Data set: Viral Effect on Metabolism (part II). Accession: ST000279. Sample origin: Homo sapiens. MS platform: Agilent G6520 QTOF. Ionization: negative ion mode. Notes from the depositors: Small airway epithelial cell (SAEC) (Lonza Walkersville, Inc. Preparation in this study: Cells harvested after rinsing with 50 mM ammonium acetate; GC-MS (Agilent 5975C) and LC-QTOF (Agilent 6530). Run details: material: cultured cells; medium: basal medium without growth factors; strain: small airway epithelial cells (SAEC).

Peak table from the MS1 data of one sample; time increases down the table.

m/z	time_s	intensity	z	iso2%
234.049	1579	1.5e3	-	-
233.924	1582	4.2e3	-	-
196.904	1583	1.5e3	-	-
380.904	1584	1.4e3	-	-
312.987	1585	3.6e3	-	-
337.235	1585	1.3e3	-	-
225.077	1586	1.3e3	-	-
334.143	1587	1.3e3	-	-
214.914	1588	2.7e3	-	-
196.908	1588	1.6e3	-	-
195.036	1589	1.5e3	-	-
259.922	1590	1.9e3	-	-
330.998	1591	3.1e3	-	-
365.234	1591	1.7e3	-	-
287.044	1591	1.4e3	-	-
339.032	1592	2.2e3	-	-
307.013	1592	1.9e3	-	-
781.471	1593	1.5e3	-	-
186.975	1594	4.2e3	-	-
254.959	1594	1.4e3	-	-
274.053	1595	1.4e3	-	-
404.232	1597	2.3e3	-	-
137.937	1598	2.5e3	-	-
168.965	1598	1.9e3	-	-
929.549	1598	1.5e3	-	-
345.085	1598	1.3e3	-	-
134.975	1601	1.7e3	-	-
291.214	1601	1.6e3	-	-
211.064	1601	1.4e3	-	-
291.102	1602	2.1e3	-	-
571.243	1602	1.6e3	-	-
775.433	1602	1.6e3	-	-
755.458	1603	3.2e3	-	-
359.200	1603	1.6e3	-	-
178.985	1604	1.8e3	-	-
492.318	1604	1.6e3	-	-
392.240	1604	1.5e3	-	-
470.252	1604	1.4e3	-	-
593.331	1604	1.3e3	-	-
629.355	1605	1.3e3	-	-
625.394	1606	2.4e3	-	-
261.130	1606	2.3e3	-	-
538.328	1606	1.9e3	-	-
495.289	1606	1.7e3	-	-
451.310	1606	1.6e3	-	-
515.280	1606	1.5e3	-	-
611.349	1606	1.5e3	-	-
431.273	1606	1.3e3	-	-
432.265	1607	3.7e3	-	-
475.302	1607	3.3e3	-	-
490.311	1607	2.3e3	-	-
564.345	1607	1.9e3	-	-
756.455	1607	1.7e3	-	-
478.309	1607	1.4e3	-	-
294.984	1607	1.4e3	-	-
783.443	1607	1.3e3	-	-
548.292	1607	1.2e3	-	-
505.283	1607	1.2e3	-	-
623.353	1607	1.2e3	-	-
232.179	1608	2.4e3	-	-
436.283	1608	2.3e3	-	-
255.023	1608	2.0e3	-	-
621.357	1608	1.6e3	-	-
481.309	1608	1.4e3	-	-
313.236	1608	1.4e3	-	-
286.049	1609	2.8e3	-	-
420.262	1609	1.8e3	-	-
617.363	1609	1.8e3	-	-
430.248	1609	1.5e3	-	-
366.230	1609	1.4e3	-	-
450.313	1610	4.2e3	-	-
489.290	1610	2.8e3	-	-
423.278	1610	2.8e3	-	-
418.258	1610	2.3e3	-	-
297.204	1610	2.2e3	-	-
773.468	1610	2.0e3	-	-
566.315	1610	2.0e3	-	-
491.289	1610	1.5e3	-	-
195.036	1610	1.5e3	-	-
429.265	1610	1.5e3	-	-
438.966	1610	1.4e3	-	-
636.363	1610	1.3e3	-	-
516.300	1610	1.3e3	-	-
444.252	1610	1.2e3	-	-
583.344	1611	3.5e3	-	-
364.238	1611	3.5e3	-	-
487.282	1611	3.0e3	1	-
347.212	1611	3.0e3	-	-
460.308	1611	2.5e3	-	-
757.429	1611	1.8e3	-	-
775.440	1611	1.6e3	1	-
485.261	1611	1.6e3	-	-
318.151	1611	1.6e3	-	-
257.928	1611	1.3e3	-	-
521.300	1611	1.3e3	-	-
626.379	1611	1.2e3	-	-
419.275	1612	2.9e3	-	-
499.280	1612	2.5e3	-	-
301.236	1612	2.3e3	-	-
474.283	1612	2.2e3	-	-
603.348	1612	1.6e3	-	-
623.361	1612	1.4e3	-	-
273.242	1612	1.3e3	-	-
445.289	1613	2.3e3	-	-
404.234	1613	2.0e3	-	-
517.286	1613	2.0e3	-	-
497.285	1613	2.0e3	-	-
462.290	1613	2.0e3	-	-
663.352	1613	1.7e3	1	-
236.179	1613	1.7e3	-	-
278.155	1613	1.7e3	-	-
287.046	1613	1.7e3	-	-
537.329	1613	1.5e3	-	-
337.233	1613	1.4e3	-	-
652.386	1613	1.3e3	-	-
493.315	1613	1.3e3	-	-
479.302	1613	1.3e3	-	-
592.333	1614	3.2e3	1	33
477.327	1614	2.8e3	-	-
383.122	1614	2.0e3	-	-
650.419	1614	1.8e3	-	-
584.334	1614	1.7e3	-	-
514.296	1614	1.6e3	-	-
1120.142	1614	1.5e3	-	-
627.358	1614	1.5e3	-	-
647.361	1614	1.3e3	-	-
428.263	1614	1.3e3	-	-
415.276	1615	2.3e3	-	-
406.248	1615	2.1e3	-	-
490.304	1615	1.9e3	-	-
307.160	1615	1.9e3	-	-
235.111	1615	1.9e3	-	-
361.191	1615	1.8e3	-	-
492.325	1615	1.8e3	-	-
501.280	1615	1.4e3	-	-
130.997	1615	1.3e3	-	-
539.312	1615	1.3e3	-	-
500.278	1615	1.3e3	-	-
365.229	1616	4.0e3	-	-
391.249	1616	3.6e3	-	-
489.296	1616	3.0e3	-	-
624.404	1616	2.7e3	-	-
287.223	1616	2.4e3	-	-
635.364	1616	2.1e3	-	-
457.289	1616	2.0e3	-	-
436.284	1616	1.9e3	-	-
515.287	1616	1.7e3	-	-
1120.248	1616	1.6e3	-	-
465.286	1616	1.6e3	-	-
574.310	1616	1.3e3	-	-
444.973	1617	3.7e3	-	-
494.969	1617	2.8e3	-	-
199.171	1617	1.9e3	-	-
430.253	1617	1.5e3	-	-
221.033	1617	1.4e3	-	-
375.189	1617	1.3e3	-	-
430.973	1618	3.3e3	-	-
225.078	1618	1.9e3	-	-
699.427	1618	1.4e3	-	-
235.047	1618	1.4e3	-	-
649.346	1618	1.3e3	-	-
590.335	1618	1.3e3	-	-
569.220	1618	1.3e3	-	-
271.228	1618	1.3e3	-	-
544.965	1619	2.8e3	-	-
594.963	1619	2.7e3	-	-
480.970	1619	2.3e3	-	-
600.378	1619	2.0e3	-	-
249.976	1619	2.0e3	-	-
563.355	1619	1.7e3	-	-
495.285	1619	1.6e3	-	-
575.280	1619	1.4e3	-	-
619.339	1619	1.2e3	-	-
304.171	1620	2.9e3	-	-
445.291	1620	2.6e3	-	-
192.070	1620	2.4e3	-	-
530.966	1620	1.9e3	-	-
504.239	1620	1.8e3	-	-
431.275	1620	1.7e3	-	-
485.270	1620	1.6e3	-	-
299.220	1620	1.5e3	-	-
637.354	1620	1.5e3	-	-
491.293	1620	1.4e3	-	-
176.932	1620	1.3e3	-	-
448.268	1621	3.4e3	-	-
439.115	1621	2.6e3	-	-
555.207	1621	2.0e3	-	-
446.276	1621	2.0e3	-	-
601.349	1621	1.8e3	-	-
650.414	1621	1.7e3	-	-
757.439	1621	1.4e3	-	-
279.232	1621	1.3e3	-	-
605.997	1621	1.2e3	-	-
409.279	1622	2.3e3	-	-
464.297	1622	1.7e3	-	-
756.459	1622	1.7e3	-	-
603.340	1622	1.6e3	-	-
538.959	1622	1.4e3	-	-
437.273	1622	1.4e3	-	-
428.266	1622	1.4e3	-	-
